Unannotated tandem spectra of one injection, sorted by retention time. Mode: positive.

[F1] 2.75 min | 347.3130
89.061 ... 27
133.085 ... 11
137.143 ... 19
151.096 ... 100
167.093 ... 8
220.973 ... 9
286.227 ... 8
287.224 ... 24
303.032 ... 22
305.224 ... 25
306.156 ... 8
306.261 ... 11
330.107 ... 9
347.310 ... 67

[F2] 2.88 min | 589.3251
59.063 ... 49
419.186 ... 1
531.271 ... 2
534.453 ... 1
552.471 ... 1
553.257 ... 35
567.447 ... 1
569.229 ... 22
569.346 ... 1
569.412 ... 1
569.451 ... 1
569.488 ... 1
571.424 ... 1
589.325 ... 100

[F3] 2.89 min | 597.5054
59.062 ... 16
281.246 ... 7
299.258 ... 8
317.267 ... 5
455.137 ... 9
526.472 ... 4
544.474 ... 6
553.254 ... 19
561.483 ... 6
562.490 ... 28
569.228 ... 16
579.496 ... 5
580.500 ... 6
589.327 ... 100

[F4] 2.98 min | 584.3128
107.049 ... 1
131.086 ... 2
159.080 ... 23
175.016 ... 5
231.077 ... 6
253.119 ... 3
371.223 ... 2
373.097 ... 2
483.190 ... 9
538.381 ... 3
539.253 ... 100
556.279 ... 5
556.439 ... 5
584.309 ... 58

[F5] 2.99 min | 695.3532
59.062 ... 13
245.226 ... 17
263.236 ... 28
281.247 ... 39
299.257 ... 56
317.269 ... 40
561.482 ... 24
579.495 ... 64
580.537 ... 20
597.508 ... 37
614.410 ... 8
614.530 ... 24
635.448 ... 51
695.356 ... 100

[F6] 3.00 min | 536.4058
104.108 ... 7
125.004 ... 2
161.096 ... 1
184.071 ... 3
310.306 ... 1
311.177 ... 1
311.296 ... 26
391.288 ... 8
400.378 ... 32
401.357 ... 2
436.324 ... 2
436.342 ... 4
436.376 ... 2
536.408 ... 100

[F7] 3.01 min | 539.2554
159.079 ... 29
175.015 ... 9
184.073 ... 9
231.076 ... 8
253.120 ... 5
311.294 ... 8
400.383 ... 9
436.338 ... 5
483.189 ... 14
504.417 ... 7
521.370 ... 4
522.423 ... 16
536.407 ... 100
539.257 ... 98

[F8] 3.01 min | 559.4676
400.385 ... 6
483.193 ... 5
500.317 ... 5
503.124 ... 5
504.404 ... 5
521.374 ... 6
522.423 ... 7
536.408 ... 11
539.252 ... 42
539.299 ... 8
539.390 ... 43
541.455 ... 15
542.405 ... 6
559.472 ... 100

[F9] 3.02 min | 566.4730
495.419 ... 16
503.412 ... 10
513.426 ... 15
521.416 ... 54
531.441 ... 52
539.255 ... 14
539.404 ... 15
549.330 ... 9
549.450 ... 24
559.134 ... 24
559.349 ... 14
559.419 ... 69
559.469 ... 100
566.474 ... 71

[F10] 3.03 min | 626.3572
88.113 ... 12
151.075 ... 24
167.069 ... 11
417.371 ... 91
433.369 ... 44
441.369 ... 8
482.379 ... 14
557.384 ... 29
591.455 ... 6
593.416 ... 12
609.398 ... 32
610.389 ... 5
610.430 ... 100
626.361 ... 59

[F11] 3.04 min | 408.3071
81.019 ... 13
149.022 ... 62
150.089 ... 10
192.136 ... 10
221.173 ... 33
236.163 ... 39
248.158 ... 10
250.177 ... 91
266.173 ... 47
362.299 ... 24
391.287 ... 28
397.196 ... 23
406.292 ... 23
408.304 ... 100

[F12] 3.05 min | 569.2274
223.065 ... 3
299.065 ... 3
355.069 ... 7
371.100 ... 6
420.184 ... 5
531.269 ... 16
534.456 ... 4
537.430 ... 4
552.473 ... 3
554.175 ... 2
554.256 ... 100
554.409 ... 3
554.456 ... 5
569.228 ... 64

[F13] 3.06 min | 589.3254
59.063 ... 61
119.085 ... 2
263.126 ... 5
264.132 ... 3
397.204 ... 3
398.202 ... 3
412.184 ... 4
531.271 ... 11
532.275 ... 58
559.487 ... 3
576.335 ... 3
577.335 ... 16
577.473 ... 5
589.326 ... 100

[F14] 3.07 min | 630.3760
100.113 ... 4
119.085 ... 3
263.127 ... 1
337.245 ... 1
339.250 ... 8
531.273 ... 11
617.486 ... 1
618.376 ... 4
618.476 ... 2
618.500 ... 1
619.341 ... 1
619.386 ... 3
619.491 ... 100
630.375 ... 17

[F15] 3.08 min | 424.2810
133.087 ... 19
171.016 ... 12
174.140 ... 12
177.108 ... 16
239.148 ... 31
252.137 ... 15
252.999 ... 11
266.150 ... 27
310.139 ... 31
337.262 ... 17
359.245 ... 46
389.350 ... 33
401.273 ... 19
424.284 ... 100

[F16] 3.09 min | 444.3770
59.063 ... 100
228.199 ... 4
244.191 ... 6
311.295 ... 4
311.314 ... 2
342.245 ... 6
345.345 ... 3
360.247 ... 3
399.254 ... 3
427.310 ... 8
431.256 ... 7
431.350 ... 5
431.386 ... 36
444.380 ... 84

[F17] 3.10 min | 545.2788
165.031 ... 3
183.042 ... 19
184.073 ... 4
229.002 ... 29
247.168 ... 3
295.224 ... 5
321.235 ... 5
379.105 ... 9
435.169 ... 100
493.408 ... 18
510.355 ... 18
510.394 ... 22
510.436 ... 27
545.279 ... 34

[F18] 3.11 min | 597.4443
165.091 ... 10
301.213 ... 3
319.224 ... 9
429.371 ... 4
435.170 ... 9
537.280 ... 4
544.481 ... 2
545.278 ... 3
545.422 ... 9
561.487 ... 4
562.487 ... 12
579.495 ... 5
580.493 ... 3
597.448 ... 100

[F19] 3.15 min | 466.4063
89.060 ... 3
133.085 ... 5
239.149 ... 8
341.235 ... 5
342.240 ... 11
360.249 ... 7
367.282 ... 100
384.252 ... 3
406.233 ... 13
424.244 ... 9
431.352 ... 5
449.276 ... 4
449.383 ... 63
466.406 ... 60

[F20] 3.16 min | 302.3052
203.180 ... 22
229.210 ... 23
242.146 ... 71
267.154 ... 75
267.190 ... 100
267.207 ... 25
285.248 ... 78
285.274 ... 78

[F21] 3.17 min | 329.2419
233.034 ... 1
251.050 ... 3
271.260 ... 1
282.278 ... 3
312.287 ... 4
326.259 ... 2
327.077 ... 16
327.205 ... 3
327.288 ... 60
329.243 ... 100

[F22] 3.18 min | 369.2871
197.131 ... 1
253.252 ... 14
271.264 ... 4
289.278 ... 1
327.214 ... 1
327.289 ... 70
345.300 ... 28
351.305 ... 3
362.323 ... 3
369.288 ... 100

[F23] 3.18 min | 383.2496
253.251 ... 5
271.256 ... 2
323.224 ... 23
327.287 ... 28
341.235 ... 100
345.299 ... 13
359.245 ... 66
364.254 ... 2
369.156 ... 2
369.248 ... 2
369.288 ... 77
373.268 ... 2
377.259 ... 2
383.254 ... 73

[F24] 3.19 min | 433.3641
311.293 ... 100
341.234 ... 6
358.263 ... 2
359.232 ... 2
359.250 ... 2
367.278 ... 3
373.293 ... 5
383.251 ... 7
383.328 ... 6
383.353 ... 2
400.257 ... 3
400.377 ... 83
416.213 ... 3
433.363 ... 28

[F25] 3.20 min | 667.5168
281.246 ... 4
299.257 ... 7
317.269 ... 5
323.222 ... 4
327.220 ... 8
341.235 ... 14
345.230 ... 6
359.244 ... 7
383.247 ... 3
561.487 ... 5
579.498 ... 8
597.510 ... 4
607.495 ... 16
667.516 ... 100

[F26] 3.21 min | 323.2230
56.966 ... 12
71.955 ... 4
323.223 ... 100

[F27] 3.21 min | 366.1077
84.084 ... 3
87.046 ... 3
261.142 ... 3
283.139 ... 4
323.223 ... 6
324.251 ... 8
341.234 ... 100
341.258 ... 3
349.190 ... 4
349.298 ... 2
355.248 ... 7
359.245 ... 100
361.279 ... 5
364.251 ... 18

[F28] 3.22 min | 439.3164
121.026 ... 3
149.023 ... 100
167.034 ... 8
191.068 ... 3
279.158 ... 6
338.202 ... 7
350.306 ... 14
356.209 ... 10
368.285 ... 99
374.221 ... 12
379.226 ... 4
391.281 ... 34
422.359 ... 4
439.316 ... 96

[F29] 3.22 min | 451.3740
149.022 ... 2
356.205 ... 7
368.284 ... 10
374.223 ... 8
379.235 ... 2
389.270 ... 3
391.287 ... 5
398.270 ... 4
409.235 ... 3
433.363 ... 3
438.987 ... 3
439.188 ... 3
439.317 ... 40
451.373 ... 100

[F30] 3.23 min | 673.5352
329.241 ... 54
339.249 ... 12
367.283 ... 9
389.260 ... 2
599.418 ... 2
599.460 ... 9
613.489 ... 1
619.332 ... 22
619.371 ... 1
619.406 ... 1
619.487 ... 100
631.503 ... 3
673.533 ... 41

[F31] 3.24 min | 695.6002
329.241 ... 38
339.247 ... 2
350.302 ... 3
351.307 ... 100
367.280 ... 5
599.459 ... 2
619.331 ... 6
619.488 ... 19
631.514 ... 1
635.450 ... 2
635.480 ... 2
673.296 ... 3
673.530 ... 17
695.598 ... 25

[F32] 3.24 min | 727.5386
327.220 ... 6
341.235 ... 6
345.229 ... 4
351.305 ... 5
359.245 ... 3
383.249 ... 5
401.254 ... 2
443.267 ... 19
607.495 ... 10
665.375 ... 1
667.515 ... 100
695.592 ... 3
719.559 ... 63
727.528 ... 5

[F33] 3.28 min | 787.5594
327.220 ... 7
345.232 ... 6
383.247 ... 5
401.258 ... 5
443.267 ... 57
443.345 ... 5
602.355 ... 3
618.183 ... 5
618.330 ... 100
618.479 ... 9
653.500 ... 4
667.517 ... 16
727.536 ... 24
787.553 ... 80

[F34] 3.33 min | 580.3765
184.075 ... 7
219.174 ... 10
366.121 ... 3
367.281 ... 100
506.355 ... 2
524.370 ... 29
527.480 ... 3
545.454 ... 3
545.490 ... 7
562.488 ... 11
563.333 ... 2
563.444 ... 5
563.513 ... 2
580.368 ... 11

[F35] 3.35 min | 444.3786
59.063 ... 84
299.272 ... 2
315.183 ... 3
317.285 ... 6
334.311 ... 11
341.238 ... 3
342.240 ... 6
346.233 ... 2
359.241 ... 2
360.247 ... 4
363.363 ... 3
384.249 ... 4
427.309 ... 3
444.379 ... 100

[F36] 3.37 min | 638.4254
59.062 ... 25
165.030 ... 6
297.123 ... 5
353.187 ... 18
354.191 ... 22
394.089 ... 5
526.212 ... 14
578.194 ... 9
581.277 ... 9
582.279 ... 55
593.475 ... 5
625.433 ... 99
625.556 ... 6
638.421 ... 100

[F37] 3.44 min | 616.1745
263.239 ... 1
281.248 ... 3
299.256 ... 5
383.329 ... 7
449.136 ... 9
449.275 ... 3
449.334 ... 23
449.397 ... 2
529.256 ... 2
556.358 ... 2
557.162 ... 19
571.385 ... 1
599.425 ... 2
616.175 ... 100

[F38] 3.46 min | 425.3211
149.022 ... 11
149.039 ... 4
171.042 ... 2
195.015 ... 8
195.049 ... 3
195.056 ... 2
201.046 ... 3
219.054 ... 15
219.080 ... 3
237.066 ... 2
279.093 ... 30
279.230 ... 2
383.026 ... 4
425.322 ... 100

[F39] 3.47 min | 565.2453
159.076 ... 2
208.998 ... 4
219.059 ... 3
223.049 ... 6
230.187 ... 2
279.096 ... 11
425.275 ... 12
425.295 ... 3
425.325 ... 100
509.173 ... 2
509.186 ... 8
509.208 ... 3
565.242 ... 57

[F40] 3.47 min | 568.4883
225.184 ... 7
243.201 ... 6
279.231 ... 16
311.296 ... 7
415.354 ... 6
425.321 ... 19
497.433 ... 17
509.185 ... 14
515.445 ... 20
533.453 ... 67
551.460 ... 44
565.248 ... 43
565.405 ... 5
568.486 ... 100

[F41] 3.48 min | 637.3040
165.031 ... 2
337.021 ... 2
353.187 ... 8
393.083 ... 3
497.430 ... 3
515.437 ... 2
525.179 ... 2
525.211 ... 3
533.455 ... 8
551.462 ... 6
568.401 ... 2
568.481 ... 10
581.275 ... 15
637.302 ... 100

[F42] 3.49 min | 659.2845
337.023 ... 2
353.187 ... 2
393.086 ... 3
525.175 ... 2
525.215 ... 2
581.240 ... 2
581.273 ... 4
637.303 ... 100
654.329 ... 12
659.286 ... 56

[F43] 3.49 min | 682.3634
119.085 ... 1
353.186 ... 2
525.216 ... 2
531.270 ... 2
581.238 ... 1
581.276 ... 3
622.356 ... 1
637.333 ... 25
654.330 ... 1
659.291 ... 32
659.388 ... 2
665.340 ... 3
677.291 ... 3
682.361 ... 100

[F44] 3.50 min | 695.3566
59.063 ... 8
353.189 ... 1
580.536 ... 4
581.274 ... 3
635.457 ... 1
637.336 ... 15
659.293 ... 1
659.322 ... 2
659.460 ... 1
680.208 ... 1
682.360 ... 42
682.453 ... 2
693.174 ... 1
695.355 ... 100

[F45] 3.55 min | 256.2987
55.056 ... 8
59.057 ... 8
105.036 ... 24
127.052 ... 8
127.085 ... 30
131.962 ... 15
133.084 ... 10
149.025 ... 18
154.973 ... 17
163.075 ... 30
169.115 ... 10
214.153 ... 24
239.135 ... 70
256.297 ... 100

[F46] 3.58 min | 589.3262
59.062 ... 31
449.358 ... 2
463.376 ... 4
478.386 ... 3
531.275 ... 5
532.273 ... 28
532.305 ... 2
541.465 ... 2
559.471 ... 5
577.333 ... 17
577.411 ... 3
577.477 ... 18
587.427 ... 3
589.323 ... 100

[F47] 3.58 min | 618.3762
88.074 ... 2
88.113 ... 27
119.085 ... 4
161.133 ... 1
228.263 ... 2
531.276 ... 3
532.298 ... 2
583.402 ... 4
589.244 ... 5
589.326 ... 79
589.426 ... 14
589.457 ... 5
589.502 ... 4
618.378 ... 100

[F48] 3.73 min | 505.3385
59.062 ... 6
115.090 ... 2
133.086 ... 3
149.021 ... 2
301.143 ... 4
381.302 ... 1
413.120 ... 3
413.264 ... 100
423.340 ... 1
445.358 ... 2
452.352 ... 2
490.389 ... 15
496.876 ... 4
505.334 ... 17

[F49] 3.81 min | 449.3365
59.062 ... 100
149.023 ... 17
167.032 ... 3
279.159 ... 5
391.286 ... 31
436.342 ... 28
449.337 ... 57

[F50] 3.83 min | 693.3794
59.062 ... 6
279.231 ... 14
358.307 ... 100
397.304 ... 4
517.284 ... 4
523.447 ... 10
531.275 ... 4
538.423 ... 16
541.457 ... 19
559.471 ... 78
576.334 ... 6
576.420 ... 10
576.493 ... 45
693.375 ... 57

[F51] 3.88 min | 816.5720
184.073 ... 15
185.076 ... 1
676.447 ... 1
716.484 ... 1
798.559 ... 17
813.956 ... 1
816.570 ... 100

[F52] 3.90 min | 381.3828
208.962 ... 2
298.953 ... 3
301.286 ... 4
314.962 ... 3
319.299 ... 7
336.324 ... 11
341.098 ... 9
358.307 ... 65
364.317 ... 2
374.195 ... 4
374.226 ... 2
374.279 ... 7
374.303 ... 7
381.384 ... 100

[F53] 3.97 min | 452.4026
149.022 ... 2
195.016 ... 3
219.058 ... 5
239.148 ... 13
265.251 ... 4
279.094 ... 8
305.249 ... 3
319.264 ... 3
389.377 ... 3
399.362 ... 8
417.373 ... 100
434.401 ... 2
435.382 ... 70
452.399 ... 34

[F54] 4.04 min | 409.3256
57.072 ... 2
71.086 ... 3
149.023 ... 100
150.026 ... 51
167.034 ... 15
168.037 ... 8
262.150 ... 2
279.160 ... 4
280.164 ... 9
301.288 ... 2
319.297 ... 7
336.324 ... 12
392.287 ... 57
409.327 ... 41

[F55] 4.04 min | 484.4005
101.060 ... 6
149.023 ... 99
150.026 ... 56
167.033 ... 7
209.085 ... 4
279.161 ... 8
280.164 ... 14
336.325 ... 7
392.285 ... 96
409.325 ... 100
443.344 ... 7
449.386 ... 6
467.325 ... 14
484.397 ... 60

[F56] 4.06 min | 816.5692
184.072 ... 17
185.076 ... 1
674.438 ... 1
676.462 ... 1
714.471 ... 1
716.480 ... 1
780.527 ... 1
796.548 ... 3
798.562 ... 6
814.556 ... 53
816.570 ... 100

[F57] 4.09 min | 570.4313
101.061 ... 2
133.062 ... 7
177.090 ... 74
281.245 ... 2
371.205 ... 11
371.229 ... 2
429.237 ... 40
429.380 ... 1
489.465 ... 10
517.458 ... 8
535.473 ... 8
553.460 ... 3
553.485 ... 11
570.434 ... 100

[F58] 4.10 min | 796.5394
177.090 ... 4
184.073 ... 19
371.210 ... 1
489.469 ... 2
517.460 ... 2
535.475 ... 1
553.474 ... 2
570.386 ... 1
570.438 ... 11
613.475 ... 2
637.477 ... 1
737.471 ... 4
778.535 ... 43
796.546 ... 100

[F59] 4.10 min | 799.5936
113.133 ... 3
149.023 ... 31
150.026 ... 6
167.033 ... 12
184.073 ... 5
261.148 ... 3
279.158 ... 13
280.162 ... 5
391.284 ... 100
392.287 ... 99
409.320 ... 3
778.536 ... 7
781.556 ... 14
796.544 ... 16

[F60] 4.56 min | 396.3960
59.062 ... 96
101.060 ... 3
135.117 ... 3
149.133 ... 3
163.149 ... 2
223.205 ... 2
226.216 ... 2
296.330 ... 4
303.304 ... 17
320.328 ... 2
321.314 ... 25
338.340 ... 100
379.231 ... 1
396.392 ... 21

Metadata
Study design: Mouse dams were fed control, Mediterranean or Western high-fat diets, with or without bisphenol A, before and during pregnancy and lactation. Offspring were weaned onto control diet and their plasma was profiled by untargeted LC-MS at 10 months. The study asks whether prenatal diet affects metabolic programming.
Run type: pooled QC
Title: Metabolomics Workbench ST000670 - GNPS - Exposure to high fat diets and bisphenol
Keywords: Metabolomics Workbench, ST000670, MS analysis
